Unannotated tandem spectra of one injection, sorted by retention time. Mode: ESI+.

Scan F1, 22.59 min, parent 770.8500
mz,relative abundance
90.977,57
117.935,4
140.874,5
158.964,72
226.952,100
362.927,7

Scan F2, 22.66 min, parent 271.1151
mz,relative abundance
55.019,3
100.854,4
100.963,3
107.015,3
135.003,36
148.953,4
162.998,5
271.115,100

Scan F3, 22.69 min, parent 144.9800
mz,relative abundance
62.929,16
103.956,14
121.966,100

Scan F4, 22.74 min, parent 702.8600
mz,relative abundance
90.977,57
105.070,12
158.964,63
226.952,100
362.926,12
386.343,6

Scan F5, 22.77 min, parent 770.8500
mz,relative abundance
90.977,55
158.965,68
210.061,5
226.952,100
294.938,8
362.928,9
457.725,5
512.522,5

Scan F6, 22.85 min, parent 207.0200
mz,relative abundance
73.065,15
80.948,6
83.061,6
115.964,100
124.087,7
133.975,37
148.088,9
165.114,51
165.991,5
166.098,14
184.002,17

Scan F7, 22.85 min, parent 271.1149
mz,relative abundance
51.910,3
110.060,4
135.003,39
162.997,6
250.232,4
259.868,4
271.115,100

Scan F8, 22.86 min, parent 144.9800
mz,relative abundance
62.929,15
103.956,14
121.966,100

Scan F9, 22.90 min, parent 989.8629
mz,relative abundance
56.924,5
61.954,7
62.992,5
184.922,7
208.130,8
288.689,7
414.176,9
431.108,8
627.386,7
689.599,100
690.600,11
705.589,71
826.099,8
989.854,9

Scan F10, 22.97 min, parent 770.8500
mz,relative abundance
90.977,49
158.964,61
226.952,100
362.926,13

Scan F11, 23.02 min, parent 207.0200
mz,relative abundance
73.065,6
80.948,6
83.061,6
96.009,4
107.061,4
115.964,100
116.972,4
133.975,24
148.087,7
156.992,5
165.114,56
165.991,14
166.098,7
184.003,17
189.090,5
190.099,16

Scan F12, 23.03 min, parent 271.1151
mz,relative abundance
135.003,31
162.998,5
225.112,5
230.141,4
271.115,100

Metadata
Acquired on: Q-Exactive plus
Study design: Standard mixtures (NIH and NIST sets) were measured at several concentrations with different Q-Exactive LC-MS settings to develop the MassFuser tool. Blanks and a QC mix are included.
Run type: blank
Data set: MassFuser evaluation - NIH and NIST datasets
